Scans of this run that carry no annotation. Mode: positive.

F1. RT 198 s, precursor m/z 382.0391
198.1019 3
202.0036 5
203.0115 12
204.0191 3
213.1136 11
214.1213 42
254.0350 2
277.0510 100
278.0346 5
283.9762 4
295.0615 91
324.0578 2
341.0129 77
359.0235 96

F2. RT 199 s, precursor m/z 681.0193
213.1132 3
293.0461 4
294.0536 12
356.9832 15
368.9937 4
370.0029 8
374.9938 8
420.9450 20
438.9555 6
460.0368 100
461.0448 60
523.9984 10
525.0065 2
526.0140 10
681.0170 3

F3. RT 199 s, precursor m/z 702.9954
270.0447 2
273.8344 2
299.0334 2
323.0564 2
362.9946 13
381.0042 15
516.4292 2
531.9642 4
571.2289 2
618.3970 2
703.0000 100

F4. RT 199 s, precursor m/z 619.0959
156.9344 4
195.1162 3
202.0015 3
203.0119 5
204.0182 4
214.1216 28
239.8229 3
254.0335 3
277.0510 87
294.0488 3
295.0613 78
341.0131 74
359.0235 100
568.3203 3

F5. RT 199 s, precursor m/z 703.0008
112.8604 2
123.0598 2
164.1220 2
176.1848 2
194.0303 2
272.9619 2
299.0327 3
362.9930 13
368.4524 2
381.0044 11
531.9650 10
702.9997 100

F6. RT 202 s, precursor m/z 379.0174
85.8933 7
108.0448 10
119.8583 5
122.8537 6
140.0165 29
151.8863 5
156.0111 11
169.0066 7
194.0025 9
196.0168 76
212.0114 7
224.0122 16
228.0076 12
241.0130 7
286.0547 7
287.0602 40
301.0379 15
335.0259 33
351.0213 100
369.0323 8
379.0161 26

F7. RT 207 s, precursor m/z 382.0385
118.8808 3
176.0342 3
202.0021 4
203.0111 15
213.1133 16
214.1211 43
277.0507 100
278.0340 4
278.2786 4
295.0279 5
295.0614 81
324.0562 4
341.0128 72
359.0236 100

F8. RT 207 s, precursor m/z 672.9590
98.0341 5
105.0449 10
106.0529 100
140.0165 9
156.0114 7
202.8123 6
246.1882 5
277.0515 10
295.0627 7
319.8104 7
323.0597 6
330.8138 6
341.0140 6
360.9340 8
360.9782 7
361.9434 17
451.9757 47
452.9861 11
515.9435 7
516.9453 28
517.9545 21
672.9603 7

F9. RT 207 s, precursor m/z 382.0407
91.9479 3
92.1139 3
115.8633 3
202.0037 5
203.0120 9
204.0188 4
213.1147 15
214.1212 43
277.0508 82
278.0357 4
288.8777 4
295.0616 79
324.0588 4
341.0127 74
341.0527 5
359.0235 100
364.7172 3

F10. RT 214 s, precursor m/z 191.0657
105.9634 100
149.9528 29
167.9635 12
191.0657 16

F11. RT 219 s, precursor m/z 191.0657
105.9633 100
149.9528 26
167.9636 12
191.0656 14

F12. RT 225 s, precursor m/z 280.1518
83.0370 2
84.8649 2
84.9602 14
102.9321 2
124.0862 2
156.0119 3
204.0436 5
205.0443 4
212.9044 7
230.9152 4
235.2171 3
256.8928 3
260.1503 2
262.1419 5
262.1793 6
263.2118 55
274.9040 3
280.1521 100

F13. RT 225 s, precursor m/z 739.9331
92.0499 3
106.0530 100
108.0448 9
130.0649 4
156.0112 17
184.0745 12
340.0368 9
342.0360 3
396.8790 2
439.9350 6
538.8612 6
694.8743 3

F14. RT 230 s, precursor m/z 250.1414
150.9061 2
196.9344 2
224.9275 4
226.9231 12
238.9732 2
250.1414 100

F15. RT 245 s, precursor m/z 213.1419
81.0704 1
82.9454 1
88.0761 1
93.0707 1
95.0859 1
97.0652 1
107.0858 1
113.0171 3
127.9697 1
129.0481 23
130.9584 2
131.0274 6
145.0429 39
147.0223 4
148.9681 2
148.9783 5
149.0963 1
162.9928 23
179.0998 8
195.1312 21
197.1105 10
213.1420 100

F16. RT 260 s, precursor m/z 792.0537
108.0447 3
156.0117 2
204.0913 11
219.1007 4
277.0149 3
317.9395 2
327.0491 3
341.9422 9
435.9802 4
468.9939 4
470.0005 8
492.9991 3
494.9964 30
496.0043 10
510.9947 5
511.9993 3
525.0165 12
526.0165 10
527.0229 56
588.9810 4
590.9846 100
746.9889 3

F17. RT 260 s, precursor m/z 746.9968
108.0447 5
156.0110 5
204.0916 19
317.9392 7
327.0504 6
336.9492 6
341.9420 14
411.9721 5
435.9779 7
468.9942 8
470.0009 13
492.9974 7
493.9963 4
494.9961 52
496.0062 12
510.9912 9
511.9970 7
525.0166 18
526.0165 19
527.0225 100
588.9849 5
590.9843 93

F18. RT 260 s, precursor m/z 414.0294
127.0500 3
172.0868 13
185.9975 2
204.1131 14
221.9942 3
230.0800 2
233.9931 4
235.0013 8
236.0095 3
238.9872 2
245.1038 4
246.1103 6
252.0195 13
277.0154 4
295.0253 3
309.0404 46
312.0279 4
327.0511 67
373.0025 100
391.0131 57
414.0298 3

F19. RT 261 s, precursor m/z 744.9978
204.0740 7
204.0899 14
236.0101 9
277.0144 9
309.0400 8
315.9418 10
326.0432 10
327.0510 7
339.9443 17
369.9601 6
410.9855 5
466.9957 8
468.0017 15
492.9987 43
494.0080 20
508.9920 8
510.0004 7
523.0084 13
524.0161 16
525.0242 86
570.3010 5
588.9865 100

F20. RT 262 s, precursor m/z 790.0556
204.0740 3
204.0911 15
204.1067 2
219.1007 3
290.9365 3
315.9431 4
327.0510 4
334.9502 3
339.9443 11
409.9731 3
433.9760 3
466.9912 4
468.0016 8
492.9977 33
494.0090 12
523.0084 4
524.0168 10
525.0244 58
588.9861 100
744.9887 4

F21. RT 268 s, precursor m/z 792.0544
133.1324 5
149.1429 5
185.1571 5
204.0908 6
236.1900 4
268.9956 4
293.1316 4
341.9433 9
346.3115 4
359.2551 5
435.9792 9
448.9749 5
466.7455 5
470.0013 6
494.9956 39
496.0051 13
510.9950 5
525.0151 18
526.0170 11
527.0247 59
590.9853 100

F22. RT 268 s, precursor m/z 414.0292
106.0654 3
164.1840 2
172.0867 11
204.1129 11
235.0020 8
245.1036 4
246.1111 6
252.0204 9
277.0148 4
309.0405 42
312.0264 6
327.0515 68
373.0027 100
373.1390 4
391.0129 58
414.0275 3

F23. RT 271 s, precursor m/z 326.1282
148.9771 2
176.0008 4
258.1104 3
261.0661 4
275.0822 10
285.1023 49
303.1128 100
326.1277 8

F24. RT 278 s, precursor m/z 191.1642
105.9634 100
149.9528 27
167.9634 12

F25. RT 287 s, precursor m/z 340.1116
84.0814 5
193.1014 2
231.1168 3
276.1747 66
299.1161 3
317.1281 5
323.0731 2
338.0963 15
340.1121 100

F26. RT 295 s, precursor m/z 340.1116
84.0814 6
129.0341 1
130.0861 1
170.9569 2
193.1011 2
231.1169 4
261.0656 2
269.0715 2
272.1264 4
274.1572 2
275.0816 4
276.1746 67
289.0962 4
299.1179 54
317.1285 13
338.0965 16
340.1118 100

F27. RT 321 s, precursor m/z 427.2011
84.0456 4
95.0850 4
99.1218 4
148.9772 8
171.1378 7
172.1412 9
283.0771 5
310.3348 5
311.2357 6
313.1588 19
320.1388 5
329.2447 7
359.1644 21
363.1844 10
364.2852 11
381.1958 60
409.1888 22
427.2010 100

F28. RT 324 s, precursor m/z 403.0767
81.9815 2
95.0858 2
152.0621 27
184.0341 2
185.0597 3
201.0556 2
261.0727 11
268.0962 13
278.0763 16
286.1079 4
293.0637 13
298.1067 8
310.0657 7
326.0440 5
362.0447 7
380.0554 100
390.0516 20
403.0818 56

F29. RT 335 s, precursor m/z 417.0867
268.0966 22
286.1072 6
366.0396 25
376.0648 6
394.0710 100
404.0665 15
417.0870 3

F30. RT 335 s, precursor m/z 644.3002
268.0967 100
286.1073 60
314.1385 29

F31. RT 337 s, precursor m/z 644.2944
268.0968 100
286.1073 59
314.1386 33

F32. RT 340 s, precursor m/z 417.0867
268.0967 23
286.1073 6
366.0397 24
376.0648 7
394.0711 100
404.0665 15
417.0870 3

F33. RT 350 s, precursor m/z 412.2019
91.0548 17
148.9771 5
202.9877 3
220.9982 43
300.1961 2
320.2584 14
371.1752 100
412.2070 3

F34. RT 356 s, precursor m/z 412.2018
91.0548 9
148.9772 5
202.9878 3
220.9982 43
313.0970 2
320.2583 7
371.1749 100
412.2044 3

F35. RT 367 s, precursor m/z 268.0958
136.0222 3
165.9779 10
184.1121 8
194.0093 100
212.1071 15
268.0981 83

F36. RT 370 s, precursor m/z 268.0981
165.9783 5
184.1129 4
186.1848 2
194.0093 64
212.1070 18
227.0361 2
227.1040 2
268.0975 100

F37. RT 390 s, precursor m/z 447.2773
197.0115 9
210.9912 2
213.0065 22
214.9857 12
229.0015 100
230.9812 4
232.9962 4
247.0120 23
248.9918 5
281.1055 17
297.1004 13
431.2462 3
447.2742 3

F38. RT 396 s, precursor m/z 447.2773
159.0838 3
197.0117 9
213.0066 20
214.9859 11
229.0015 100
230.9809 4
232.9963 3
247.0119 21
248.9912 4
281.1056 19
297.1004 17
431.2451 3
447.2706 4

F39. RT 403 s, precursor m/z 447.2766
159.0839 5
197.0116 7
213.0062 20
214.9855 14
229.0015 100
230.9806 7
232.9960 6
247.0121 21
248.9924 5
274.1983 2
281.1049 22
297.1013 15
299.0786 2
431.2467 9
447.2784 5

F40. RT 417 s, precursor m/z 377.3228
135.0630 9
153.0734 100
195.2251 3
265.1986 47
336.1191 22
377.3222 59

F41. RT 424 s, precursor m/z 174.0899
92.0374 29
106.0529 3
107.0479 2
110.0479 2
111.0556 9
129.9512 2
132.0559 2
132.9649 4
133.0636 26
134.0715 3
147.0786 6
150.9256 9
150.9753 83
165.0083 3
174.0901 100

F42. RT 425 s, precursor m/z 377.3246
135.0632 7
153.0733 100
265.1984 58
283.2108 6
336.1205 45
377.3228 76

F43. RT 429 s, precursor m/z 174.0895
92.0374 32
106.0528 3
107.0485 2
111.0557 7
129.9511 3
132.0556 3
132.9643 6
133.0635 26
146.9981 3
147.0792 6
150.9258 9
150.9753 94
159.0665 2
165.0086 3
174.0901 100

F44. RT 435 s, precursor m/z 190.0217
105.9542 8
107.9699 11
121.9665 4
123.9646 29
125.9802 32
146.9976 3
148.9961 82
149.0137 20
149.0821 5
149.9977 6
165.0084 3
167.0067 100
167.0238 24
177.0022 10
177.0195 3
190.0227 5

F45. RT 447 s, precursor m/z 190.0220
105.9541 7
107.9698 11
121.9665 5
123.9646 27
125.9802 29
146.9977 4
148.9960 73
149.0136 20
149.0822 5
149.9975 6
165.0087 2
167.0066 100
167.0238 25
177.0022 11
177.0196 2
190.0226 4

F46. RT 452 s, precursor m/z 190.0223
105.9541 7
107.9698 11
121.9663 4
123.9646 30
125.9801 33
146.9980 2
148.9962 76
149.0137 18
149.0819 4
149.9977 5
165.0084 3
167.0068 100
167.0239 21
177.0023 11
177.0197 3
190.0227 5

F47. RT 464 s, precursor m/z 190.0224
105.9541 8
107.9698 11
121.9665 3
123.9646 29
125.9802 34
146.9981 2
148.9961 78
149.0134 14
149.0817 4
149.9974 4
165.0085 3
167.0067 100
167.0237 19
177.0025 12
177.0196 2
190.0226 5

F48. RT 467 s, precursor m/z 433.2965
85.1017 4
149.0231 7
197.0116 9
198.9910 9
213.0067 22
214.9857 41
229.0015 100
230.9809 14
232.9965 15
247.0119 22
248.9913 10
267.0900 13
281.1056 13
283.0849 14
297.1007 8
299.0792 10
351.1849 3
392.2123 3
433.2987 38

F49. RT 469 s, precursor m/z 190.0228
105.9541 6
107.9698 10
121.9665 4
123.9646 28
125.9802 32
148.9960 73
149.0132 14
149.0818 4
149.9972 4
167.0066 100
167.0236 17
177.0023 11
177.0196 2
190.0226 4

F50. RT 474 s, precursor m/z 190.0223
105.9542 6
107.9698 10
121.9663 4
123.9646 26
125.9802 32
146.9979 3
148.9960 76
149.0133 14
149.0817 4
149.9976 4
165.0088 2
167.0066 100
167.0237 18
177.0022 11
177.0195 3
190.0225 4

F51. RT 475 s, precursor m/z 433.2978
85.1019 3
149.0239 4
197.0119 6
198.9909 11
213.0063 24
214.9858 42
229.0015 100
230.9813 14
232.9966 15
247.0122 25
248.9914 9
267.0900 12
281.1051 9
283.0841 11
297.0995 4
299.0799 4
351.1843 4
392.2107 7
433.2977 29

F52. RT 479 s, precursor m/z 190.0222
105.9541 7
107.9697 12
121.9663 5
123.9645 30
125.9802 32
146.9980 2
148.9960 77
149.0133 15
149.0818 5
149.9974 4
165.0081 3
167.0066 100
167.0237 20
177.0023 11
190.0231 5

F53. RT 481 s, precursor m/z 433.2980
77.1016 3
79.0605 3
123.8945 3
197.0118 11
198.9913 12
213.0064 23
214.9858 39
229.0014 100
230.9817 12
232.9955 14
234.0471 3
247.0120 25
248.9909 8
255.2695 3
267.0898 6
281.1060 10
283.0849 11
296.9913 3
297.1004 7
299.0813 6
392.2075 14
433.2989 35

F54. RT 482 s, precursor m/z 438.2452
80.9483 22
82.9456 5
90.9771 56
107.9673 8
124.9760 4
158.9642 14
182.0012 5
203.8253 4
216.9228 8
230.9084 7
353.2016 7
355.2178 6
360.8666 19
364.8637 15
397.2261 100
397.2654 86
410.2721 14
414.9275 10
425.0262 5

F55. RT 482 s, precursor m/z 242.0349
137.1075 4
148.9772 4
162.9924 4
176.0007 3
177.0086 4
178.0125 3
191.0237 6
192.0275 5
201.0084 7
219.0190 100
219.0554 11
242.0344 8

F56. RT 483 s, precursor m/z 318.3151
198.8543 3
212.8965 2
226.8491 3
230.9075 68
240.9028 2
244.8597 6
254.8439 10
272.8546 13
294.9500 100
298.8231 3
308.8077 5
314.8179 4
318.3154 15

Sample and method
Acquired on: Q Exactive
Preparation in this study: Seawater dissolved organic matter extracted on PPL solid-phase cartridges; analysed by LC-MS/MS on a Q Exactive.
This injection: run type: pooled QC
Data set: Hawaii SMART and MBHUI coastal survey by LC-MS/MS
